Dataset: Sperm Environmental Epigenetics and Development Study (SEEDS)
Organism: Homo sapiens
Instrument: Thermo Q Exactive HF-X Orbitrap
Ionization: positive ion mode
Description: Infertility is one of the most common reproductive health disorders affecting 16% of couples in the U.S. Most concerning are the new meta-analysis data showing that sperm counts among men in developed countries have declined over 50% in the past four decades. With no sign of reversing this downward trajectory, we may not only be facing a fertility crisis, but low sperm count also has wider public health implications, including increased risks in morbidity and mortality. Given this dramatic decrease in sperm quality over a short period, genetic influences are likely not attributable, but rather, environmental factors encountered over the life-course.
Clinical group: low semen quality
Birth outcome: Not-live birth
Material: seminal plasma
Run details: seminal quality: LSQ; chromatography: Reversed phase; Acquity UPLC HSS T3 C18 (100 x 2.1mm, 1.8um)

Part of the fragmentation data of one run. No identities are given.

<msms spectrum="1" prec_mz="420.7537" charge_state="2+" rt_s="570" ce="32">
<masses>407.163 406.162 403.219 393.736 389.152 388.151 385.201 384.730 367.190 95.086</masses>
<heights>16 100 32 17 16 79 46 14 24 15</heights>
</msms>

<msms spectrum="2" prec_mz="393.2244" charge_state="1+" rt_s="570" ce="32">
<masses>375.217 305.174</masses>
<heights>100 6</heights>
</msms>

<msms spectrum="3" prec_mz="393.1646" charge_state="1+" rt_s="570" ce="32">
<masses>375.215 305.172</masses>
<heights>100 7</heights>
</msms>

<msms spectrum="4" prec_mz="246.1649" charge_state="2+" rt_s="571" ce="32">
<masses>288.196 217.954 196.121 187.115 183.913 162.128 114.103 83.086 81.070 55.055</masses>
<heights>44 33 91 87 59 43 100 73 27 43</heights>
</msms>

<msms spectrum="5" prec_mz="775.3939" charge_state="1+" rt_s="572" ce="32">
<masses>407.174 389.163 371.153 265.074</masses>
<heights>100 20 8 4</heights>
</msms>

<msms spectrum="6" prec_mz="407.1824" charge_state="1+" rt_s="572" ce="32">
<masses>389.164 371.154 319.157 265.074 263.097 247.064 245.086 221.048 181.018 165.022</masses>
<heights>100 35 10 18 10 11 9 18 11 11</heights>
</msms>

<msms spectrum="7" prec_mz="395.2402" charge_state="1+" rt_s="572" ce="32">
<masses>395.243 377.248 377.152 375.175 359.166 351.111 269.115 81.070</masses>
<heights>100 9 1 4 2 1 1 1</heights>
</msms>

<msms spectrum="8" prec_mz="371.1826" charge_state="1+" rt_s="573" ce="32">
<masses>371.183 362.237 353.154 301.141 84.081 81.069</masses>
<heights>100 1 1 1 1 1</heights>
</msms>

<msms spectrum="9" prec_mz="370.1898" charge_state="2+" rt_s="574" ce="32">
<masses>407.176 390.168 389.164 161.132 147.116 135.117 110.071 105.069 84.081 81.070</masses>
<heights>18 17 100 17 15 19 12 12 16 24</heights>
</msms>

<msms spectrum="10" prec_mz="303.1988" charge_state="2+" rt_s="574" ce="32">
<masses>303.199 280.697 280.196 279.692 257.695 257.193 248.687 248.188 239.182 110.071</masses>
<heights>79 32 100 6 20 67 4 10 4 11</heights>
</msms>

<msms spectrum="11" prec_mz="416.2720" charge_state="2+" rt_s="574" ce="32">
<masses>398.187 389.254 380.254 379.744 371.245 362.240 357.248 348.241 84.081 81.070</masses>
<heights>66 80 71 65 85 100 56 72 97 78</heights>
</msms>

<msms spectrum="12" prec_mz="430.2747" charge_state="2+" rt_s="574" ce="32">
<masses>463.332 445.315 421.272 412.768 412.264 403.761 403.260 394.258 299.200 114.103</masses>
<heights>19 32 37 44 100 18 46 18 33 72</heights>
</msms>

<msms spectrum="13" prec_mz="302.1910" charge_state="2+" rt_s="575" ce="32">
<masses>280.197 279.692 279.188 270.179 257.194 256.686 256.185 156.077 110.071 69.070</masses>
<heights>50 30 100 7 34 16 51 8 23 8</heights>
</msms>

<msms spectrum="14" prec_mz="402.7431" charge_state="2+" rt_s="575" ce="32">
<masses>385.203 384.729 371.182 367.191 357.206 349.180 339.196 301.141 95.085 81.070</masses>
<heights>71 17 100 42 34 26 26 32 19 29</heights>
</msms>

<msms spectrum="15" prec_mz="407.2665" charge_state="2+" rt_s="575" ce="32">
<masses>389.160 380.253 375.214 371.148 363.126 345.136 327.126 319.136 265.075 84.080</masses>
<heights>100 9 13 39 8 18 8 16 11 9</heights>
</msms>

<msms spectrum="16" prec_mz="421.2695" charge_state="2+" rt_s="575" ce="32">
<masses>421.275 412.265 407.173 403.212 385.201 367.190 357.206 339.195 114.103 81.070</masses>
<heights>100 62 26 67 67 37 39 26 25 26</heights>
</msms>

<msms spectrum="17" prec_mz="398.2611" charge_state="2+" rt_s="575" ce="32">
<masses>389.757 389.254 380.254 371.252 362.242 358.257 348.242 337.234 84.081 81.070</masses>
<heights>28 72 60 36 23 46 44 22 100 47</heights>
</msms>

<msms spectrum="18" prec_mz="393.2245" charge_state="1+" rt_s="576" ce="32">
<masses>393.225 375.213</masses>
<heights>100 3</heights>
</msms>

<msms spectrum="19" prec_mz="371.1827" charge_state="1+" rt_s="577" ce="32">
<masses>371.399 371.183</masses>
<heights>1 100</heights>
</msms>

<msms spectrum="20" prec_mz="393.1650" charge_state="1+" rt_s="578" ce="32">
<masses>375.215 98.299</masses>
<heights>100 28</heights>
</msms>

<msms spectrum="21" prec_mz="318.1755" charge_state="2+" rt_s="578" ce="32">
<masses>436.258 426.275 408.270 309.170 300.205 295.178 282.193 260.173 136.076 91.055</masses>
<heights>25 16 14 41 91 11 19 27 100 12</heights>
</msms>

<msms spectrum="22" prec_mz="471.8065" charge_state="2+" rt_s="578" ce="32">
<masses>471.802 463.299 462.795 462.292 453.789 428.281 335.168 156.077 110.072 84.081</masses>
<heights>100 32 57 23 28 26 52 22 39 42</heights>
</msms>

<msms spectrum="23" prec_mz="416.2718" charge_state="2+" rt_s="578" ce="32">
<masses>389.254 380.250 371.245 362.241 357.246 348.743 348.241 339.237 84.081 81.070</masses>
<heights>36 70 82 80 73 42 100 61 85 42</heights>
</msms>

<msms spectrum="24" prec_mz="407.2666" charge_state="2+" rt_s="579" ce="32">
<masses>389.161 380.250 375.213 371.244 371.148 357.248 348.243 345.137 339.238 84.081</masses>
<heights>100 26 36 31 31 35 44 81 26 26</heights>
</msms>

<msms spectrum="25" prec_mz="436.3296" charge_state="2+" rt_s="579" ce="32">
<masses>427.828 427.327 418.825 418.325 409.811 409.316 404.126 400.805 112.112 84.081</masses>
<heights>48 100 24 33 18 15 28 16 50 39</heights>
</msms>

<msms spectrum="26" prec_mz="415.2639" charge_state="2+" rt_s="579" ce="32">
<masses>397.257 388.744 388.247 379.743 379.245 370.240 356.236 347.235 84.081 81.070</masses>
<heights>38 50 100 43 69 57 43 41 97 73</heights>
</msms>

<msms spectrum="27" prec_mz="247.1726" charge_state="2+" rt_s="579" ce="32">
<masses>349.259 290.211 197.129 188.625 188.123 184.913 174.126 114.103 83.085 55.055</masses>
<heights>19 33 52 23 100 16 22 54 45 34</heights>
</msms>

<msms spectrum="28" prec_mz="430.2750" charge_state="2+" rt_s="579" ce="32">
<masses>430.269 421.273 412.263 394.254 385.246 376.243 363.252 354.248 114.103 81.070</masses>
<heights>100 36 33 59 58 66 38 67 66 31</heights>
</msms>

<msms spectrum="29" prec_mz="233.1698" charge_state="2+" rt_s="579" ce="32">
<masses>219.022 205.010 201.046 191.059 174.121 173.099 173.049 155.038 99.080 84.960</masses>
<heights>48 21 100 12 23 16 70 31 11 17</heights>
</msms>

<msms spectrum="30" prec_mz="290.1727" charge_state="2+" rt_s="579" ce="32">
<masses>281.671 281.168 272.667 272.163 258.056 250.170 244.138 239.121 230.118 218.869</masses>
<heights>34 100 16 65 14 21 14 14 32 19</heights>
</msms>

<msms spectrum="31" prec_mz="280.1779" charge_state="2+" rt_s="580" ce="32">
<masses>431.256 395.237 316.227 280.179 271.667 271.173 85.065 84.081 81.070 67.054</masses>
<heights>12 4 7 100 5 5 5 53 6 5</heights>
</msms>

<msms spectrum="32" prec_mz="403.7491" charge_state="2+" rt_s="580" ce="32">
<masses>576.402 385.201 371.178 367.189 349.180 339.196 321.186 297.186 203.104 74.060</masses>
<heights>42 100 65 53 35 41 31 44 43 51</heights>
</msms>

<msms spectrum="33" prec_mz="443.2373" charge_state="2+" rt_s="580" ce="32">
<masses>425.192 399.214 355.186 298.141 257.121 197.128 132.102 101.071 86.097 84.045</masses>
<heights>21 11 28 11 11 16 30 18 100 34</heights>
</msms>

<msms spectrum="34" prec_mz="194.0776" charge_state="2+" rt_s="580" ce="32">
<masses>165.977 161.981 147.966 134.959 129.955 121.950 115.939 103.940 87.945 84.960</masses>
<heights>30 15 100 18 14 12 14 54 16 15</heights>
</msms>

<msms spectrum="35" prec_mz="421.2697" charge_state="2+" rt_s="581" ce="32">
<masses>403.210 385.201 367.190 357.207 349.180 339.195 321.184 315.197 297.186 277.106</masses>
<heights>88 100 69 30 39 48 29 29 41 30</heights>
</msms>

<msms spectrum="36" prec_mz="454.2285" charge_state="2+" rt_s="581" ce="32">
<masses>704.366 667.346 619.277 591.286 445.267 436.248 432.239 132.102 86.096 84.045</masses>
<heights>11 14 16 13 16 13 16 29 100 12</heights>
</msms>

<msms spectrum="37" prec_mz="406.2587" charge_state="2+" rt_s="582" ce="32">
<masses>388.251 379.747 379.243 374.200 370.239 365.244 356.240 347.235 84.081 81.070</masses>
<heights>96 39 100 79 39 46 79 42 55 43</heights>
</msms>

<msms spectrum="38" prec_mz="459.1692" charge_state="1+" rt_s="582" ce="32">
<masses>441.186 433.190 415.179 413.165 397.178 389.163 371.153 353.150 319.159 56.965</masses>
<heights>28 10 49 4 10 24 100 7 3 3</heights>
</msms>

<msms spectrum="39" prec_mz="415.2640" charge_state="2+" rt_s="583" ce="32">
<masses>461.302 433.191 397.189 388.749 388.247 379.248 371.164 356.241 84.081 81.070</masses>
<heights>21 48 100 26 48 43 21 37 36 39</heights>
</msms>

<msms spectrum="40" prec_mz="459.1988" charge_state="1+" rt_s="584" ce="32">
<masses>441.186 433.190 415.179 413.165 397.179 389.163 371.153 353.157 319.155</masses>
<heights>34 11 49 4 11 26 100 9 3</heights>
</msms>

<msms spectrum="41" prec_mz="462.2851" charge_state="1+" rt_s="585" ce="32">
<masses>462.292 444.205 426.188 416.293 400.220 356.191 348.217 222.151 86.096 84.081</masses>
<heights>100 96 5 5 8 12 3 6 4 5</heights>
</msms>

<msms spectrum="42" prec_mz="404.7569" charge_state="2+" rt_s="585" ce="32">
<masses>387.134 386.206 373.198 368.196 361.114 350.182 340.198 335.116 303.157 298.188</masses>
<heights>29 40 100 23 14 14 18 18 18 15</heights>
</msms>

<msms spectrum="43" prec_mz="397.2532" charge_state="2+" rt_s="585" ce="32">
<masses>461.306 379.171 371.135 370.240 361.178 356.239 353.112 335.105 84.081 81.070</masses>
<heights>39 74 47 37 60 33 94 100 63 53</heights>
</msms>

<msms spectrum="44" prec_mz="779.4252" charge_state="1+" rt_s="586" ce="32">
<masses>779.427 427.201 409.190 391.179 373.169 355.159 347.153 337.146 329.142 311.132</masses>
<heights>12 11 100 75 18 12 48 4 19 4</heights>
</msms>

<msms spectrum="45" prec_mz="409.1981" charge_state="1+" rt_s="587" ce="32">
<masses>391.179 373.169 355.158 347.153 337.149 329.143 311.132 285.118 183.033 165.022</masses>
<heights>100 23 16 48 6 25 8 4 3 3</heights>
</msms>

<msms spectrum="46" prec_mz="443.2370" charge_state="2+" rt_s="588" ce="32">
<masses>425.184 298.139 265.631 257.122 197.129 132.102 129.066 101.071 86.096 84.044</masses>
<heights>11 14 10 13 17 30 10 21 100 34</heights>
</msms>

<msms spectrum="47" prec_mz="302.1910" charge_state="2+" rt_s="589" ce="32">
<masses>302.194 279.689 279.189 270.185 270.079 256.688 256.186 247.180 110.071 109.064</masses>
<heights>71 35 100 10 7 14 45 8 16 4</heights>
</msms>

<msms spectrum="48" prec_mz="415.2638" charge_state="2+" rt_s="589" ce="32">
<masses>406.259 397.186 388.250 379.253 370.239 361.233 347.236 95.085 84.081 81.070</masses>
<heights>31 49 59 53 47 55 34 27 100 65</heights>
</msms>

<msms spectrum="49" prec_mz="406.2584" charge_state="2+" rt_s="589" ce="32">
<masses>389.160 388.247 388.149 379.244 374.201 370.237 361.233 356.244 84.081 81.070</masses>
<heights>36 32 33 30 100 28 20 18 43 30</heights>
</msms>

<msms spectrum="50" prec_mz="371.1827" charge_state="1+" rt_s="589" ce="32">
<masses>371.183 301.144 84.081</masses>
<heights>100 1 1</heights>
</msms>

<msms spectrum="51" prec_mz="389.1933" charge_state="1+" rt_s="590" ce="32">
<masses>389.192 371.178 345.141 301.141 84.081</masses>
<heights>100 6 1 1 1</heights>
</msms>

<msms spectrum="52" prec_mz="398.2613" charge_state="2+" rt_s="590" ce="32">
<masses>380.253 371.240 357.244 348.242 339.734 339.236 330.724 99.081 84.081 81.070</masses>
<heights>53 36 33 39 26 26 22 33 100 56</heights>
</msms>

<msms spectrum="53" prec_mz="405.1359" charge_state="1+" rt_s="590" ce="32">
<masses>405.131 391.195 387.127 373.198 369.117 361.109 335.106 317.094 303.156 129.070</masses>
<heights>100 15 31 88 20 8 17 9 16 8</heights>
</msms>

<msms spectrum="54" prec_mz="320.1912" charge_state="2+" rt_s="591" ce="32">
<masses>320.191 297.690 297.189 274.687 274.186 265.181 256.174 251.181 110.072 103.054</masses>
<heights>78 33 100 23 68 11 5 4 13 5</heights>
</msms>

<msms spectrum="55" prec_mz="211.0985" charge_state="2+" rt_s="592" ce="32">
<masses>195.086 186.081 183.151 183.117 178.986 169.101 163.001 155.087 134.996 132.980</masses>
<heights>100 47 55 63 67 90 42 47 48 76</heights>
</msms>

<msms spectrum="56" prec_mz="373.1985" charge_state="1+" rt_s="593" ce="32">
<masses>373.199 303.157</masses>
<heights>100 1</heights>
</msms>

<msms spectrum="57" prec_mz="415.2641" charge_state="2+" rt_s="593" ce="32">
<masses>406.267 397.185 388.247 379.250 370.740 370.238 361.231 86.097 84.081 81.070</masses>
<heights>28 53 29 60 32 100 47 36 72 43</heights>
</msms>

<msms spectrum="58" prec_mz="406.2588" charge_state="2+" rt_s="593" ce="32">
<masses>392.201 389.164 388.260 388.131 379.242 374.201 370.745 370.236 84.081 81.070</masses>
<heights>24 49 47 53 47 100 23 49 43 35</heights>
</msms>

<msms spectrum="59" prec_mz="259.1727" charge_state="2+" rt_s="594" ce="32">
<masses>259.171 250.672 250.167 245.046 241.163 218.872 212.947 145.102 131.086 84.961</masses>
<heights>100 10 34 30 10 12 15 16 17 10</heights>
</msms>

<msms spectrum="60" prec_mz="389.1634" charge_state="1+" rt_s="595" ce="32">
<masses>371.164 353.141 345.139 319.126 301.134 281.107 263.096</masses>
<heights>100 13 20 10 12 8 7</heights>
</msms>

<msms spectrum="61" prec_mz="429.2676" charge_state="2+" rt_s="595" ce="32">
<masses>429.263 420.264 411.258 393.245 384.241 375.235 362.246 353.241 175.119 114.103</masses>
<heights>60 46 39 65 100 63 51 54 50 68</heights>
</msms>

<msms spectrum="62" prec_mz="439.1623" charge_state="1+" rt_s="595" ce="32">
<masses>439.166 425.147 423.129 407.138 405.125 389.152 345.139 311.078 185.011 174.991</masses>
<heights>7 79 11 100 8 12 8 8 5 4</heights>
</msms>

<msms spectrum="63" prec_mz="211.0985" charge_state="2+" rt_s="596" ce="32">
<masses>204.091 195.587 195.086 186.080 183.117 169.101 155.086 143.086 141.070 132.980</masses>
<heights>74 17 100 49 38 62 39 14 21 14</heights>
</msms>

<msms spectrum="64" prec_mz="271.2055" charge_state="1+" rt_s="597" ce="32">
<masses>271.208 253.200 213.164 201.128 173.134 171.116 159.117 157.101 145.101 131.086</masses>
<heights>100 12 11 7 7 9 14 7 11 11</heights>
</msms>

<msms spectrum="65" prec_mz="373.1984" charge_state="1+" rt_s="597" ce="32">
<masses>373.198</masses>
<heights>100</heights>
</msms>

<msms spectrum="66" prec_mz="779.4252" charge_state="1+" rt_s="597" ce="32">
<masses>409.190 391.179 373.169 267.090</masses>
<heights>100 19 9 3</heights>
</msms>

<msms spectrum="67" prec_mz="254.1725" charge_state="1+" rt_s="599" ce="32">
<masses>254.171 222.147</masses>
<heights>47 100</heights>
</msms>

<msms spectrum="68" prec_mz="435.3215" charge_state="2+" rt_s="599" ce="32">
<masses>435.316 426.820 426.317 417.808 417.316 408.799 407.174 389.164 112.112 84.081</masses>
<heights>44 39 100 29 31 21 28 31 52 35</heights>
</msms>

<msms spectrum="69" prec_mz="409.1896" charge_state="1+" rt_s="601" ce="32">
<masses>395.230 391.159 373.148 365.142 355.138 353.119 347.132 329.120 279.080 201.038</masses>
<heights>10 100 78 25 22 14 55 15 6 6</heights>
</msms>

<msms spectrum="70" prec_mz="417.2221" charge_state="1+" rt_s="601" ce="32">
<masses>417.222 399.215 355.186 84.080 81.070</masses>
<heights>100 3 2 1 1</heights>
</msms>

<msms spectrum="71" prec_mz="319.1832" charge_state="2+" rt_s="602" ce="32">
<masses>301.216 296.681 296.181 283.205 273.176 261.184 185.133 171.117 145.101 131.086</masses>
<heights>100 18 56 23 26 32 13 14 28 22</heights>
</msms>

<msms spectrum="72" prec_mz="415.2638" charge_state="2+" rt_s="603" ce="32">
<masses>395.185 388.244 379.250 370.236 356.236 347.237 338.230 99.080 84.081 81.070</masses>
<heights>62 77 66 50 49 68 54 65 70 100</heights>
</msms>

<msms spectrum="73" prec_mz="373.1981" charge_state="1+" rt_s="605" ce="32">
<masses>373.198 355.189</masses>
<heights>100 1</heights>
</msms>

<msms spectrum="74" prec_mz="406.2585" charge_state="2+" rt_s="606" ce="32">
<masses>397.251 389.161 388.246 388.132 379.244 374.201 370.235 99.080 84.081 81.070</masses>
<heights>15 20 38 37 48 94 24 71 39 100</heights>
</msms>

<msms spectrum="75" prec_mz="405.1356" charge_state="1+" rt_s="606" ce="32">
<masses>405.137 391.189 387.125 373.198 369.117 341.209 335.107 317.093 303.156 239.034</masses>
<heights>25 8 37 100 5 7 9 5 14 8</heights>
</msms>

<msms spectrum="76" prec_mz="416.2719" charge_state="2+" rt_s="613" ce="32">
<masses>389.252 380.752 380.251 371.244 357.250 348.244 339.235 99.081 84.081 81.070</masses>
<heights>53 26 75 31 50 50 27 73 46 100</heights>
</msms>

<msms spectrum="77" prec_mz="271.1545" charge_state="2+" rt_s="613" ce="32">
<masses>415.232 408.273 262.149 253.156 235.147 173.094 169.100 106.050 81.070 60.045</masses>
<heights>29 43 100 85 43 26 28 46 53 86</heights>
</msms>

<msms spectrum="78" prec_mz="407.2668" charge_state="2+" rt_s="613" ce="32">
<masses>389.161 380.250 375.214 371.140 345.137 337.132 319.121 99.080 84.081 81.070</masses>
<heights>100 24 61 34 53 50 32 25 26 36</heights>
</msms>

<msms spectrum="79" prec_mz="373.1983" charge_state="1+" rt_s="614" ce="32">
<masses>373.198 355.183</masses>
<heights>100 2</heights>
</msms>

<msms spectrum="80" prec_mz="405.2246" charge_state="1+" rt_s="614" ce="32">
<masses>391.197 387.124 373.198 361.114 335.105 329.177 317.084 303.157 239.040 135.082</masses>
<heights>4 17 100 4 9 4 5 19 4 3</heights>
</msms>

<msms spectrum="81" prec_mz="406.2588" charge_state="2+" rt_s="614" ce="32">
<masses>389.161 388.249 388.134 379.244 374.201 370.237 356.245 99.081 84.081 81.070</masses>
<heights>23 30 46 27 100 19 21 24 28 42</heights>
</msms>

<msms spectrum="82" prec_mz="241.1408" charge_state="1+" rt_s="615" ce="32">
<masses>229.000 227.937 227.128 227.023 223.153 209.116 201.923 183.912 181.100 105.033</masses>
<heights>40 25 13 25 14 50 31 100 14 15</heights>
</msms>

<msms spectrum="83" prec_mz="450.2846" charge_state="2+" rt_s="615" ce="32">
<masses>450.285 441.782 441.273 440.774 432.275 404.289 386.266 208.134 84.081 81.070</masses>
<heights>100 3 3 3 8 3 2 2 3 3</heights>
</msms>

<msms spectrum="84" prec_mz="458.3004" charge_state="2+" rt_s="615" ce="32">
<masses>449.800 449.294 448.796 440.784 440.207 378.264 360.254 342.242 232.073 134.096</masses>
<heights>16 40 17 11 60 100 68 29 23 16</heights>
</msms>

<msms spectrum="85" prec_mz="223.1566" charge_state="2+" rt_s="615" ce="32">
<masses>227.022 225.043 207.032</masses>
<heights>9 100 7</heights>
</msms>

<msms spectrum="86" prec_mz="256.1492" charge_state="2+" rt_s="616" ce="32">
<masses>256.148 247.643 247.144 233.147 230.153 224.141 164.580 156.077 110.071 81.070</masses>
<heights>100 14 51 44 22 22 19 25 35 27</heights>
</msms>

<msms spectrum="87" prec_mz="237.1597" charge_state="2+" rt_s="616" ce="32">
<masses>237.159 228.655 228.154 225.080 223.064 222.974 207.071 195.117 107.052 73.047</masses>
<heights>47 7 48 7 100 8 23 9 8 9</heights>
</msms>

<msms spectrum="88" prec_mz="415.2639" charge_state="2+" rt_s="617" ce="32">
<masses>659.406 388.248 379.743 379.243 370.237 356.243 347.234 99.081 84.081 81.070</masses>
<heights>20 27 20 55 29 25 23 72 25 100</heights>
</msms>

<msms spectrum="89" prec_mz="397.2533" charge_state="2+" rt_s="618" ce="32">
<masses>388.249 379.745 379.241 370.238 356.240 347.238 338.224 99.081 84.081 81.070</masses>
<heights>21 14 23 24 27 29 14 64 36 100</heights>
</msms>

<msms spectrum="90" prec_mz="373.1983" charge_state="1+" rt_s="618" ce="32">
<masses>373.199 355.188</masses>
<heights>100 2</heights>
</msms>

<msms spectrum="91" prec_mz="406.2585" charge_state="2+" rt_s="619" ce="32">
<masses>388.242 388.129 379.243 374.200 370.234 356.245 347.235 99.080 84.081 81.070</masses>
<heights>35 20 52 64 30 28 23 64 29 100</heights>
</msms>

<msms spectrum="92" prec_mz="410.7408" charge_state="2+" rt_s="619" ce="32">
<masses>401.737 393.223 392.731 384.225 383.725 374.722 110.071 99.081 95.060 81.070</masses>
<heights>24 27 64 37 74 30 18 67 18 100</heights>
</msms>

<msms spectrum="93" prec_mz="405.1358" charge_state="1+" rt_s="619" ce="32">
<masses>387.233 387.120 373.198 335.107 307.064 303.157 289.052 207.137 135.081 70.065</masses>
<heights>7 19 100 5 13 15 19 5 6 5</heights>
</msms>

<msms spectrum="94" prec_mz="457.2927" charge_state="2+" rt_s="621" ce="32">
<masses>448.794 448.290 447.788 439.787 439.284 438.780 430.280 411.213 84.081 81.070</masses>
<heights>46 100 29 28 57 15 23 30 29 14</heights>
</msms>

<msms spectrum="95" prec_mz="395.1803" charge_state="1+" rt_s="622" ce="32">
<masses>395.180 377.242 377.167 375.172 355.187 323.100 279.100 172.046 116.992 77.969</masses>
<heights>100 4 8 1 2 1 2 2 1 1</heights>
</msms>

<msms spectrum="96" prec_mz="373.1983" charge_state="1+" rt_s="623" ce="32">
<masses>373.199 355.188</masses>
<heights>100 3</heights>
</msms>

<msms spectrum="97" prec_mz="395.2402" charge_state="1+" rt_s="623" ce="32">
<masses>377.170 359.155 355.189 323.100 279.096 172.048 116.992 77.969</masses>
<heights>100 9 15 7 13 11 9 7</heights>
</msms>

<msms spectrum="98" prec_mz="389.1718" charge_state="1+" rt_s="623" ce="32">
<masses>371.153 353.143 329.104 265.075 247.063 56.965</masses>
<heights>100 11 7 5 8 5</heights>
</msms>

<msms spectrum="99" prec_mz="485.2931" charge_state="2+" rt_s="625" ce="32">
<masses>485.300 476.791 476.289 475.785 467.785 467.288 453.283 444.278 435.272 110.072</masses>
<heights>100 44 79 10 13 26 16 18 10 27</heights>
</msms>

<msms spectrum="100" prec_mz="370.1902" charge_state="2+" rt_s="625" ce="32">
<masses>390.170 389.164 333.204 315.197 297.185 185.097 161.132 147.116 110.071 81.070</masses>
<heights>12 100 16 38 20 8 14 12 9 12</heights>
</msms>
